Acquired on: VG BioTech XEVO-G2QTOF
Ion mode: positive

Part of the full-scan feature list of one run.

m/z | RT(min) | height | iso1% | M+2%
1090.476 | 0.82 | 8.1e2 | - | -
880.601 | 0.82 | 7.9e2 | - | -
921.552 | 0.82 | 7.3e2 | 88 | 48
210.883 | 0.82 | 7.0e2 | - | -
1384.334 | 0.82 | 6.5e2 | 57 | 44
1005.521 | 0.82 | 6.5e2 | - | -
965.540 | 0.82 | 6.4e2 | - | -
1258.428 | 0.82 | 4.6e2 | - | -
1004.497 | 0.82 | 3.7e2 | - | -
1384.356 | 0.82 | 6.5e2 | - | -
1257.395 | 0.82 | 5.7e2 | - | -
1300.408 | 0.82 | 5.4e2 | - | -
1173.452 | 0.82 | 5.2e2 | - | -
123.927 | 0.82 | 4.2e2 | - | -
1218.409 | 0.82 | 4.0e2 | 46 | -
1214.422 | 0.82 | 7.4e2 | 73 | -
1174.437 | 0.82 | 6.3e2 | - | -
966.517 | 0.82 | 5.6e2 | - | -
882.571 | 0.82 | 5.5e2 | - | -
1302.401 | 0.82 | 4.7e2 | - | -
1341.359 | 0.82 | 4.5e2 | 84 | -
210.878 | 0.82 | 4.0e2 | - | -
921.576 | 0.82 | 3.9e2 | - | -
190.910 | 0.82 | 3.5e2 | - | -
1132.503 | 0.82 | 3.2e2 | - | -
526.757 | 0.83 | 8.7e2 | - | -
376.798 | 0.83 | 4.8e2 | - | -
794.644 | 0.83 | 4.6e2 | - | -
1091.504 | 0.83 | 4.0e2 | - | -
1259.385 | 0.83 | 3.4e2 | - | -
1386.357 | 0.83 | 3.2e2 | - | -
1133.458 | 0.83 | 5.0e2 | - | -
212.844 | 0.83 | 5.0e2 | - | -
571.769 | 0.83 | 5.6e2 | - | -
376.802 | 0.83 | 5.5e2 | - | -
274.866 | 0.83 | 3.3e2 | - | -
207.890 | 0.83 | 7.2e2 | - | -
601.763 | 0.83 | 6.1e2 | - | -
380.769 | 0.84 | 4.9e2 | - | -
321.872 | 0.84 | 8.2e2 | - | -
601.777 | 0.84 | 5.9e2 | 24 | -
499.802 | 0.84 | 5.4e2 | - | -
517.805 | 0.84 | 4.8e2 | - | -
237.909 | 0.84 | 4.3e2 | - | -
536.697 | 0.84 | 3.7e2 | - | -
784.587 | 0.84 | 3.3e2 | - | -
1050.514 | 0.84 | 3.2e2 | - | -
489.790 | 0.84 | 5.3e2 | - | -
585.769 | 0.84 | 3.6e2 | - | -
499.793 | 0.84 | 3.6e2 | - | -
196.858 | 0.84 | 3.5e2 | - | -
450.748 | 0.84 | 3.5e2 | - | -
532.692 | 0.84 | 8.1e2 | - | -
603.763 | 0.84 | 5.0e2 | - | -
448.739 | 0.84 | 8.0e2 | - | -
153.949 | 0.84 | 7.4e2 | - | -
532.714 | 0.84 | 6.1e2 | - | -
450.734 | 0.84 | 6.1e2 | - | -
333.877 | 0.84 | 5.8e2 | - | -
558.836 | 0.84 | 4.9e2 | - | -
183.960 | 0.85 | 7.0e2 | - | -
335.976 | 0.85 | 4.7e2 | - | -
309.844 | 0.85 | 4.0e2 | - | -
249.909 | 0.85 | 7.2e2 | - | -
323.839 | 0.85 | 5.4e2 | - | -
198.052 | 0.85 | 3.4e2 | - | -
195.978 | 0.85 | 8.1e2 | - | -
114.892 | 0.85 | 7.6e2 | - | -
323.849 | 0.85 | 7.2e2 | - | -
214.851 | 0.85 | 5.2e2 | - | -
418.904 | 0.85 | 4.9e2 | - | -
158.081 | 0.85 | 3.1e2 | - | -
187.031 | 0.86 | 8.1e2 | - | -
337.855 | 0.86 | 5.1e2 | - | -
296.066 | 0.86 | 4.7e2 | - | -
263.929 | 0.86 | 3.1e2 | - | -
432.921 | 0.86 | 5.8e2 | - | -
360.104 | 0.86 | 5.6e2 | - | -
211.953 | 0.86 | 3.7e2 | - | -
133.061 | 0.86 | 3.6e2 | - | -
158.078 | 0.86 | 3.2e2 | - | -
393.977 | 0.86 | 3.1e2 | - | -
383.835 | 0.86 | 6.0e2 | - | -
74.023 | 0.86 | 4.5e2 | - | -
336.948 | 0.86 | 4.2e2 | - | -
382.079 | 0.86 | 3.6e2 | - | -
106.050 | 0.86 | 7.1e2 | - | -
263.924 | 0.86 | 4.0e2 | - | -
168.003 | 0.86 | 3.7e2 | - | -
397.857 | 0.86 | 6.2e2 | - | -
286.140 | 0.86 | 5.9e2 | - | -
88.039 | 0.86 | 5.1e2 | - | -
383.078 | 0.86 | 4.0e2 | - | -
131.035 | 0.86 | 3.1e2 | - | -
101.069 | 0.87 | 4.6e2 | - | -
322.147 | 0.87 | 3.8e2 | - | -
342.102 | 0.87 | 3.0e2 | - | -
224.987 | 0.87 | 4.2e2 | - | -
133.058 | 0.87 | 3.6e2 | - | -
225.974 | 0.87 | 3.4e2 | - | -
382.087 | 0.87 | 3.1e2 | - | -
161.099 | 0.87 | 6.6e2 | - | -
394.977 | 0.87 | 4.8e2 | - | -
410.988 | 0.87 | 3.2e2 | - | -
184.072 | 0.87 | 6.0e2 | - | -
298.987 | 0.87 | 3.9e2 | - | -
373.031 | 0.87 | 3.5e2 | - | -
116.032 | 0.88 | 6.1e2 | - | -
298.994 | 0.88 | 4.7e2 | - | -
399.148 | 0.88 | 5.4e2 | - | -
310.827 | 0.88 | 3.8e2 | - | -
322.970 | 0.88 | 3.8e2 | - | -
113.070 | 0.88 | 3.4e2 | - | -
115.084 | 0.88 | 3.7e2 | - | -
357.025 | 0.88 | 4.4e2 | - | -
222.992 | 0.88 | 4.0e2 | - | -
131.033 | 0.88 | 3.7e2 | - | -
258.111 | 0.89 | 7.7e2 | - | -
399.143 | 0.89 | 5.4e2 | 24 | -
304.144 | 0.89 | 4.0e2 | - | -
131.049 | 0.89 | 7.8e2 | - | -
219.028 | 0.89 | 5.4e2 | - | -
399.146 | 0.90 | 3.6e2 | - | -
223.979 | 0.90 | 3.2e2 | - | -
212.842 | 0.90 | 5.2e2 | - | -
173.022 | 0.90 | 4.6e2 | - | -
118.085 | 0.90 | 7.3e2 | - | -
127.040 | 0.90 | 3.6e2 | - | -
212.848 | 0.91 | 3.4e2 | - | -
285.007 | 0.91 | 4.5e2 | - | -
176.108 | 0.91 | 4.1e2 | - | -
130.967 | 0.91 | 3.3e2 | - | -
173.018 | 0.91 | 3.8e2 | - | -
174.887 | 0.91 | 3.2e2 | - | -
158.961 | 0.92 | 4.8e2 | - | -
118.087 | 0.92 | 4.3e2 | - | -
285.012 | 0.92 | 3.9e2 | - | -
202.954 | 0.92 | 3.2e2 | - | -
302.030 | 0.92 | 4.6e2 | - | -
353.083 | 0.93 | 3.6e2 | - | -
131.054 | 0.93 | 3.3e2 | - | -
231.027 | 0.93 | 5.1e2 | - | -
476.153 | 0.93 | 4.8e2 | - | -
365.109 | 0.93 | 4.0e2 | - | -
175.059 | 0.93 | 3.7e2 | - | -
491.181 | 0.94 | 4.8e2 | - | -
738.144 | 0.94 | 8.4e2 | - | -
476.162 | 0.94 | 8.3e2 | - | -
225.015 | 0.94 | 6.8e2 | - | -
95.049 | 0.94 | 6.0e2 | - | -
723.192 | 0.94 | 5.2e2 | - | -
83.049 | 0.94 | 4.7e2 | - | -
106.050 | 0.94 | 3.6e2 | - | -
265.009 | 0.94 | 3.3e2 | - | -
228.049 | 0.94 | 8.6e2 | - | -
543.125 | 0.94 | 7.9e2 | - | -
326.115 | 0.94 | 3.4e2 | - | -
441.100 | 0.94 | 7.4e2 | - | -
307.081 | 0.94 | 6.8e2 | 30 | -
271.085 | 0.94 | 4.1e2 | - | -
335.078 | 0.94 | 3.4e2 | - | -
448.166 | 0.94 | 3.3e2 | - | -
738.154 | 0.94 | 8.8e2 | - | -
343.124 | 0.94 | 7.9e2 | - | -
712.205 | 0.94 | 7.2e2 | 55 | -
144.100 | 0.94 | 5.6e2 | - | -
113.023 | 0.94 | 4.9e2 | - | -
289.093 | 0.94 | 4.8e2 | - | -
351.071 | 0.94 | 3.2e2 | - | -
120.065 | 0.94 | 3.2e2 | - | -
174.040 | 0.95 | 8.2e2 | - | -
109.028 | 0.95 | 7.9e2 | - | -
558.099 | 0.95 | 4.9e2 | - | -
173.098 | 0.95 | 4.3e2 | - | -
836.144 | 0.95 | 4.0e2 | - | -
159.073 | 0.95 | 3.1e2 | - | -
99.044 | 0.95 | 4.6e2 | - | -
433.016 | 0.95 | 3.8e2 | - | -
178.046 | 0.95 | 3.7e2 | - | -
723.205 | 0.95 | 3.4e2 | - | -
307.102 | 0.95 | 3.2e2 | - | -
163.060 | 0.95 | 7.8e2 | - | -
495.008 | 0.95 | 7.6e2 | - | -
160.097 | 0.95 | 6.6e2 | - | -
225.017 | 0.95 | 6.6e2 | - | -
143.033 | 0.95 | 6.6e2 | - | -
124.039 | 0.95 | 5.4e2 | - | -
712.192 | 0.95 | 5.0e2 | 62 | -
276.121 | 0.95 | 4.3e2 | - | -
542.144 | 0.95 | 3.9e2 | - | -
176.098 | 0.95 | 3.5e2 | - | -
194.072 | 0.95 | 3.0e2 | - | -
69.034 | 0.95 | 8.7e2 | - | -
294.004 | 0.95 | 6.9e2 | - | -
233.055 | 0.95 | 6.8e2 | - | -
414.049 | 0.95 | 4.7e2 | - | -
101.023 | 0.95 | 3.4e2 | - | -
788.141 | 0.95 | 3.1e2 | - | -
187.109 | 0.95 | 6.6e2 | - | -
175.107 | 0.95 | 5.5e2 | - | -
